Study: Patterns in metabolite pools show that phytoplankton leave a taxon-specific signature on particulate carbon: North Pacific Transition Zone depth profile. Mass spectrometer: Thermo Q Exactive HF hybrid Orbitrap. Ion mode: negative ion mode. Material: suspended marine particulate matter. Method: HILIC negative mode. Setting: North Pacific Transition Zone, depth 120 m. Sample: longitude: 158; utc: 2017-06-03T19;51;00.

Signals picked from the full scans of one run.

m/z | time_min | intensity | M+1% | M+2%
81.045 | 12.81 | 1.6e5 | - | -
123.055 | 12.81 | 1.5e5 | - | -
60.948 | 12.82 | 2.7e5 | - | -
169.833 | 12.82 | 9.8e4 | - | -
311.897 | 12.84 | 1.1e5 | - | -
117.040 | 12.85 | 2.5e5 | - | -
213.074 | 12.87 | 6.7e4 | - | -
160.979 | 12.88 | 2.4e5 | - | -
86.024 | 12.88 | 1.3e5 | - | -
72.992 | 12.88 | 1.2e5 | - | -
158.008 | 12.88 | 1.1e5 | - | -
115.075 | 12.90 | 3.5e5 | - | -
97.972 | 12.94 | 4.8e5 | - | -
92.024 | 12.94 | 2.9e5 | - | -
98.024 | 12.94 | 1.5e5 | - | -
95.024 | 12.94 | 1.2e5 | - | -
134.894 | 12.94 | 1.2e5 | - | -
145.051 | 12.96 | 3.9e5 | - | -
91.029 | 12.96 | 2.8e5 | - | -
134.035 | 12.96 | 1.9e5 | - | -
131.035 | 12.96 | 1.8e5 | - | -
118.040 | 12.96 | 1.8e5 | - | -
101.023 | 12.96 | 1.7e5 | - | -
120.056 | 12.96 | 1.7e5 | - | -
121.051 | 12.96 | 1.6e5 | - | -
122.035 | 12.96 | 1.5e5 | - | -
124.051 | 12.96 | 1.2e5 | - | -
133.051 | 12.96 | 1.1e5 | - | -
171.067 | 12.96 | 1.0e5 | - | -
311.399 | 12.96 | 8.2e4 | - | -
168.916 | 12.96 | 7.9e4 | - | -
127.896 | 12.97 | 2.9e5 | - | -
101.060 | 12.97 | 2.0e5 | - | -
148.051 | 12.97 | 1.7e5 | - | -
150.067 | 12.97 | 1.3e5 | - | -
310.898 | 12.97 | 1.2e5 | - | -
249.971 | 12.97 | 7.7e4 | - | -
96.953 | 12.99 | 1.5e5 | - | -
221.801 | 12.99 | 1.1e5 | - | -
87.044 | 13.00 | 2.3e5 | - | -
112.998 | 13.00 | 9.9e4 | - | -
60.974 | 13.02 | 2.2e5 | - | -
61.009 | 13.02 | 1.5e5 | - | -
166.928 | 13.02 | 9.1e4 | - | -
61.002 | 13.05 | 3.6e5 | - | -
100.985 | 13.05 | 1.4e5 | - | -
100.039 | 13.05 | 7.6e4 | - | -
170.996 | 13.06 | 9.1e4 | - | -
143.070 | 13.06 | 7.7e4 | - | -
227.550 | 13.08 | 1.9e5 | - | -
85.028 | 13.11 | 1.2e5 | - | -
171.139 | 13.11 | 1.1e5 | - | -
311.898 | 13.12 | 1.5e5 | - | -
86.024 | 13.14 | 1.0e5 | - | -
61.009 | 13.17 | 1.7e5 | - | -
226.054 | 13.17 | 8.5e4 | - | -
216.830 | 13.17 | 8.2e4 | - | -
132.056 | 13.20 | 4.3e5 | - | -
77.054 | 13.20 | 4.0e5 | - | -
145.051 | 13.20 | 3.4e5 | - | -
61.036 | 13.20 | 2.6e5 | - | -
120.056 | 13.20 | 1.5e5 | - | -
350.868 | 13.20 | 1.5e5 | - | -
120.037 | 13.20 | 1.5e5 | - | -
148.051 | 13.20 | 1.4e5 | - | -
163.062 | 13.20 | 1.4e5 | - | -
102.027 | 13.20 | 1.3e5 | - | -
310.898 | 13.20 | 1.2e5 | - | -
206.952 | 13.20 | 1.2e5 | - | -
184.007 | 13.20 | 1.1e5 | - | -
60.870 | 13.21 | 4.7e5 | - | -
147.029 | 13.21 | 1.3e5 | - | -
255.923 | 13.21 | 8.6e4 | - | -
150.067 | 13.21 | 7.7e4 | - | -
104.985 | 13.23 | 1.1e5 | - | -
227.553 | 13.24 | 1.5e5 | - | -
107.024 | 13.26 | 9.7e4 | - | -
114.919 | 13.27 | 2.9e5 | - | -
176.817 | 13.27 | 2.5e5 | - | -
95.957 | 13.27 | 2.1e5 | - | -
249.971 | 13.27 | 1.4e5 | - | -
60.974 | 13.27 | 1.2e5 | - | -
115.003 | 13.27 | 9.1e4 | - | -
312.398 | 13.29 | 9.8e4 | - | -
191.975 | 13.30 | 2.5e5 | - | -
60.979 | 13.30 | 1.4e5 | - | -
122.035 | 13.33 | 1.7e5 | - | -
136.051 | 13.33 | 1.3e5 | - | -
82.040 | 13.33 | 1.0e5 | - | -
118.040 | 13.33 | 9.9e4 | - | -
130.040 | 13.35 | 1.6e5 | - | -
98.024 | 13.35 | 1.1e5 | - | -
142.916 | 13.36 | 2.4e5 | - | -
171.016 | 13.38 | 4.3e5 | - | -
61.010 | 13.38 | 1.6e5 | - | -
100.985 | 13.39 | 1.5e5 | - | -
193.973 | 13.41 | 1.0e5 | - | -
268.071 | 13.42 | 1.3e5 | - | -
167.057 | 13.42 | 6.6e4 | - | -
61.003 | 13.44 | 2.8e5 | - | -
61.008 | 13.44 | 1.9e5 | - | -
165.019 | 13.45 | 9.2e4 | - | -
210.938 | 13.47 | 1.1e5 | - | -
223.798 | 13.50 | 1.8e5 | - | -
148.961 | 13.51 | 2.8e5 | - | -
60.976 | 13.51 | 1.2e5 | - | -
138.019 | 13.51 | 1.0e5 | - | -
101.035 | 13.53 | 1.5e5 | - | -
100.970 | 13.54 | 1.3e5 | - | -
61.027 | 13.57 | 2.9e5 | - | -
104.985 | 13.59 | 1.0e5 | - | -
216.830 | 13.60 | 1.2e5 | - | -
122.951 | 13.60 | 9.7e4 | - | -
85.028 | 13.60 | 8.7e4 | - | -
60.957 | 13.62 | 2.6e5 | - | -
227.553 | 13.62 | 1.7e5 | - | -
95.957 | 13.62 | 1.5e5 | - | -
312.897 | 13.63 | 8.5e4 | - | -
87.008 | 13.65 | 2.6e5 | - | -
68.013 | 13.66 | 1.7e5 | - | -
82.029 | 13.66 | 1.6e5 | - | -
95.024 | 13.66 | 1.5e5 | - | -
98.024 | 13.66 | 1.4e5 | - | -
82.040 | 13.66 | 1.3e5 | - | -
184.007 | 13.66 | 9.6e4 | - | -
221.801 | 13.69 | 1.5e5 | - | -
226.054 | 13.69 | 8.5e4 | - | -
193.973 | 13.71 | 7.3e4 | - | -
60.974 | 13.72 | 1.5e5 | - | -
137.940 | 13.77 | 1.3e5 | - | -
116.928 | 13.79 | 1.9e5 | - | -
114.919 | 13.79 | 1.5e5 | - | -
138.019 | 13.79 | 1.0e5 | - | -
213.073 | 13.79 | 7.9e4 | - | -
140.965 | 13.83 | 1.7e5 | - | -
135.982 | 13.83 | 1.2e5 | - | -
311.399 | 13.83 | 1.1e5 | - | -
132.056 | 13.85 | 4.1e5 | - | -
61.027 | 13.85 | 2.8e5 | - | -
60.975 | 13.85 | 1.7e5 | - | -
157.051 | 13.85 | 1.5e5 | - | -
186.078 | 13.85 | 1.1e5 | - | -
208.941 | 13.85 | 1.0e5 | - | -
148.051 | 13.86 | 2.0e5 | - | -
134.035 | 13.86 | 2.0e5 | - | -
184.007 | 13.86 | 1.0e5 | - | -
145.051 | 13.88 | 4.3e5 | - | -
91.029 | 13.88 | 3.2e5 | - | -
82.029 | 13.88 | 1.8e5 | - | -
98.024 | 13.88 | 1.7e5 | - | -
123.055 | 13.88 | 1.6e5 | - | -
107.024 | 13.88 | 1.6e5 | - | -
81.045 | 13.88 | 1.4e5 | - | -
82.040 | 13.88 | 1.3e5 | - | -
150.067 | 13.88 | 1.3e5 | - | -
124.051 | 13.88 | 1.2e5 | - | -
60.968 | 13.91 | 2.5e5 | - | -
61.036 | 13.91 | 2.2e5 | - | -
61.005 | 13.94 | 1.8e5 | - | -
121.051 | 13.94 | 1.6e5 | - | -
61.010 | 13.94 | 1.4e5 | - | -
95.957 | 13.94 | 1.0e5 | - | -
192.972 | 13.95 | 2.4e5 | - | -
100.970 | 13.95 | 1.1e5 | - | -
96.953 | 13.95 | 1.1e5 | - | -
114.919 | 13.95 | 9.3e4 | - | -
103.988 | 13.95 | 8.2e4 | - | -
115.075 | 13.97 | 3.8e5 | - | -
103.003 | 13.97 | 2.1e5 | - | -
122.035 | 13.97 | 1.7e5 | - | -
156.000 | 13.97 | 1.6e5 | - | -
147.067 | 13.97 | 1.2e5 | - | -
131.036 | 13.97 | 8.6e4 | - | -
61.017 | 13.98 | 2.8e5 | - | -
89.023 | 14.00 | 1.8e5 | - | -
115.003 | 14.00 | 1.4e5 | - | -
105.045 | 14.00 | 1.3e5 | - | -
171.138 | 14.00 | 1.2e5 | - | -
158.008 | 14.00 | 1.1e5 | - | -
162.976 | 14.00 | 9.5e4 | - | -
93.034 | 14.03 | 2.6e5 | - | -
157.015 | 14.03 | 2.2e5 | - | -
134.960 | 14.03 | 7.6e4 | - | -
61.027 | 14.04 | 3.0e5 | - | -
60.948 | 14.04 | 2.5e5 | - | -
61.009 | 14.07 | 1.5e5 | - | -
162.893 | 14.07 | 7.3e4 | - | -
60.974 | 14.09 | 1.6e5 | - | -
206.952 | 14.09 | 1.5e5 | - | -
227.549 | 14.10 | 1.8e5 | - | -
118.903 | 14.10 | 1.5e5 | - | -
88.003 | 14.10 | 8.2e4 | - | -
157.123 | 14.12 | 2.7e5 | - | -
210.938 | 14.12 | 1.3e5 | - | -
213.073 | 14.12 | 1.1e5 | - | -
130.983 | 14.13 | 8.0e4 | - | -
122.035 | 14.15 | 1.6e5 | - | -
118.040 | 14.15 | 1.4e5 | - | -
95.024 | 14.15 | 1.3e5 | - | -
130.040 | 14.15 | 1.3e5 | - | -
310.898 | 14.15 | 1.3e5 | - | -
120.056 | 14.15 | 1.2e5 | - | -
60.978 | 14.15 | 1.1e5 | - | -
124.051 | 14.15 | 1.1e5 | - | -
60.957 | 14.16 | 2.4e5 | - | -
122.951 | 14.16 | 1.1e5 | - | -
82.029 | 14.18 | 1.9e5 | - | -
86.024 | 14.18 | 1.6e5 | - | -
133.051 | 14.18 | 1.1e5 | - | -
134.035 | 14.21 | 1.2e5 | - | -
61.003 | 14.22 | 3.1e5 | - | -
121.051 | 14.22 | 1.2e5 | - | -
110.925 | 14.24 | 4.5e5 | - | -
212.835 | 14.24 | 2.7e5 | - | -
135.982 | 14.24 | 1.6e5 | - | -
135.944 | 14.25 | 3.3e5 | - | -
112.998 | 14.25 | 1.1e5 | - | -
193.973 | 14.25 | 7.5e4 | - | -
311.898 | 14.28 | 1.8e5 | - | -
99.969 | 14.31 | 1.2e5 | - | -
61.004 | 14.34 | 1.5e5 | - | -
64.000 | 14.34 | 1.1e5 | - | -
101.035 | 14.34 | 1.1e5 | - | -
312.398 | 14.34 | 1.0e5 | - | -
132.056 | 14.36 | 4.7e5 | - | -
145.051 | 14.36 | 3.9e5 | - | -
105.045 | 14.36 | 2.1e5 | - | -
130.040 | 14.36 | 1.5e5 | - | -
150.067 | 14.37 | 1.5e5 | - | -
163.062 | 14.37 | 1.4e5 | - | -
367.037 | 14.37 | 1.3e5 | - | -
124.051 | 14.37 | 9.0e4 | - | -
61.027 | 14.39 | 3.4e5 | - | -
100.985 | 14.39 | 1.5e5 | - | -
95.957 | 14.39 | 9.3e4 | - | -
120.056 | 14.40 | 1.7e5 | - | -
104.985 | 14.40 | 8.0e4 | - | -
115.039 | 14.42 | 3.2e5 | - | -
268.072 | 14.42 | 1.2e5 | - | -
61.027 | 14.45 | 2.8e5 | - | -
123.055 | 14.45 | 1.0e5 | - | -
214.833 | 14.48 | 2.7e5 | - | -
61.002 | 14.49 | 3.6e5 | - | -
103.039 | 14.52 | 4.7e5 | - | -
428.810 | 14.52 | 2.8e5 | - | -
850.840 | 14.54 | 4.4e5 | - | -
644.818 | 14.54 | 4.1e5 | - | -
100.954 | 14.57 | 4.6e5 | - | -
392.859 | 14.57 | 3.1e5 | - | -
75.008 | 14.58 | 4.3e5 | - | -
97.047 | 14.58 | 4.0e5 | - | -
96.994 | 14.58 | 3.8e5 | - | -
507.853 | 14.58 | 3.3e5 | - | -
293.895 | 14.58 | 3.3e5 | - | -
61.017 | 14.60 | 4.2e5 | - | -
96.924 | 14.60 | 4.0e5 | - | -
115.039 | 14.60 | 3.3e5 | - | -
643.821 | 14.61 | 2.6e5 | - | -
96.995 | 14.66 | 3.2e5 | - | -
428.810 | 14.66 | 2.8e5 | - | -
512.797 | 14.67 | 4.2e5 | - | -
740.789 | 14.67 | 3.4e5 | - | -
178.912 | 14.69 | 4.2e5 | - | -
87.044 | 14.69 | 2.7e5 | - | -
157.123 | 14.69 | 2.1e5 | - | -
88.003 | 14.70 | 4.2e5 | - | -
96.934 | 14.70 | 2.9e5 | - | -
850.839 | 14.70 | 2.8e5 | - | -
60.870 | 14.72 | 4.8e5 | - | -
339.905 | 14.73 | 3.7e5 | - | -
415.829 | 14.75 | 2.3e5 | - | -
127.896 | 14.78 | 3.4e5 | - | -
97.047 | 14.81 | 4.5e5 | - | -
103.039 | 14.84 | 4.0e5 | - | -
194.229 | 14.87 | 2.0e5 | - | -
227.552 | 14.89 | 4.5e5 | - | -
178.912 | 14.89 | 2.5e5 | - | -
195.630 | 14.89 | 2.2e5 | - | -
435.802 | 14.91 | 3.4e5 | - | -
87.008 | 14.91 | 3.4e5 | - | -
428.810 | 14.91 | 3.1e5 | - | -
338.831 | 14.91 | 2.7e5 | - | -
339.905 | 14.94 | 4.2e5 | - | -
436.799 | 14.94 | 4.0e5 | - | -
97.965 | 14.94 | 2.5e5 | - | -
214.833 | 14.96 | 3.8e5 | - | -
96.889 | 14.96 | 3.7e5 | - | -
249.977 | 14.97 | 2.9e5 | - | -
132.056 | 14.99 | 3.7e5 | - | -
308.049 | 15.00 | 2.8e5 | - | -
283.265 | 15.02 | 2.3e5 | - | -
96.935 | 15.02 | 2.3e5 | - | -
332.838 | 15.03 | 2.5e5 | - | -
314.144 | 15.03 | 1.5e5 | - | -
60.948 | 15.05 | 3.7e5 | - | -
61.036 | 15.05 | 3.2e5 | - | -
127.896 | 15.09 | 2.8e5 | - | -
255.233 | 15.11 | 2.6e5 | - | -
326.848 | 15.12 | 2.8e5 | - | -
60.957 | 15.15 | 3.8e5 | - | -
325.850 | 15.17 | 2.4e5 | - | -
121.044 | 15.18 | 1.4e5 | - | -
274.888 | 15.20 | 4.0e5 | - | -
219.894 | 15.21 | 1.5e5 | - | -
134.864 | 15.23 | 1.8e5 | - | -
336.846 | 15.23 | 1.4e5 | - | -
116.906 | 15.24 | 1.6e5 | - | -
60.974 | 15.26 | 1.8e5 | - | -
81.952 | 15.26 | 1.1e5 | - | -
97.010 | 15.27 | 3.0e5 | - | -
198.927 | 15.27 | 1.0e5 | - | -
61.036 | 15.29 | 2.3e5 | - | -
155.906 | 15.31 | 2.0e5 | - | -
91.029 | 15.34 | 4.5e5 | - | -
136.051 | 15.34 | 2.6e5 | - | -
92.024 | 15.34 | 2.6e5 | - | -
68.013 | 15.34 | 2.6e5 | - | -
283.265 | 15.34 | 2.2e5 | - | -
82.029 | 15.34 | 2.1e5 | - | -
258.874 | 15.34 | 2.1e5 | - | -
176.932 | 15.35 | 1.3e5 | - | -
256.877 | 15.37 | 4.8e5 | - | -
210.908 | 15.37 | 1.3e5 | - | -
212.835 | 15.38 | 3.4e5 | - | -
101.035 | 15.38 | 1.5e5 | - | -
120.954 | 15.41 | 1.3e5 | - | -
61.027 | 15.43 | 3.2e5 | - | -
60.974 | 15.43 | 1.7e5 | - | -
171.139 | 15.43 | 1.3e5 | - | -
129.055 | 15.44 | 1.8e5 | - | -
223.798 | 15.44 | 1.7e5 | - | -
98.024 | 15.46 | 1.9e5 | - | -
148.051 | 15.46 | 1.7e5 | - | -
120.056 | 15.46 | 1.3e5 | - | -
95.024 | 15.46 | 1.2e5 | - | -
138.019 | 15.47 | 1.0e5 | - | -
95.975 | 15.49 | 1.0e5 | - | -
192.972 | 15.49 | 6.8e4 | - | -
61.009 | 15.50 | 1.7e5 | - | -
93.960 | 15.50 | 1.5e5 | - | -
276.866 | 15.50 | 1.3e5 | - | -
174.937 | 15.52 | 3.2e5 | - | -
132.867 | 15.52 | 2.9e5 | - | -
252.921 | 15.52 | 2.1e5 | - | -
110.925 | 15.52 | 1.9e5 | - | -
143.070 | 15.52 | 8.5e4 | - | -
102.988 | 15.53 | 4.9e5 | - | -
97.972 | 15.53 | 2.5e5 | - | -
131.036 | 15.53 | 1.7e5 | - | -
348.870 | 15.55 | 4.9e5 | - | -
80.916 | 15.55 | 3.7e5 | - | -
98.973 | 15.55 | 2.1e5 | - | -
196.928 | 15.56 | 2.4e5 | - | -
337.834 | 15.56 | 1.0e5 | - | -
165.019 | 15.56 | 9.8e4 | - | -
81.045 | 15.58 | 1.5e5 | - | -
64.000 | 15.58 | 1.2e5 | - | -
225.796 | 15.59 | 9.6e4 | - | -
140.965 | 15.59 | 7.9e4 | - | -
61.002 | 15.61 | 3.6e5 | - | -
99.969 | 15.61 | 1.0e5 | - | -
325.850 | 15.62 | 1.2e5 | - | -
158.008 | 15.64 | 1.1e5 | - | -
171.067 | 15.65 | 1.9e5 | - | -
107.024 | 15.65 | 1.8e5 | - | -
186.078 | 15.65 | 1.4e5 | - | -
61.036 | 15.68 | 1.4e5 | - | -
61.009 | 15.68 | 1.3e5 | - | -
121.044 | 15.68 | 9.9e4 | - | -
72.992 | 15.70 | 1.1e5 | - | -
226.054 | 15.71 | 1.2e5 | - | -
88.987 | 15.74 | 2.1e5 | - | -
96.977 | 15.76 | 1.4e5 | - | -
112.998 | 15.76 | 1.1e5 | - | -
134.035 | 15.77 | 2.1e5 | - | -
216.830 | 15.77 | 1.3e5 | - | -
192.972 | 15.80 | 1.1e5 | - | -
138.019 | 15.80 | 8.4e4 | - | -
68.013 | 15.82 | 4.4e5 | - | -
92.024 | 15.82 | 3.1e5 | - | -
82.040 | 15.82 | 1.9e5 | - | -
150.067 | 15.82 | 1.7e5 | - | -
124.051 | 15.82 | 1.5e5 | - | -
61.006 | 15.85 | 1.2e5 | - | -
81.045 | 15.87 | 1.2e5 | - | -
94.956 | 15.90 | 3.6e5 | - | -
140.965 | 15.90 | 1.4e5 | - | -
112.922 | 15.90 | 1.1e5 | - | -
61.010 | 15.91 | 1.7e5 | - | -
210.908 | 15.93 | 1.2e5 | - | -
125.035 | 15.93 | 9.7e4 | - | -
60.975 | 15.94 | 1.5e5 | - | -
136.862 | 15.94 | 1.2e5 | - | -
99.969 | 15.94 | 9.9e4 | - | -
82.029 | 15.96 | 2.9e5 | - | -
60.974 | 15.96 | 1.8e5 | - | -
121.051 | 15.96 | 1.6e5 | - | -
107.024 | 15.96 | 1.5e5 | - | -
107.043 | 15.96 | 1.4e5 | - | -
61.027 | 15.97 | 2.8e5 | - | -
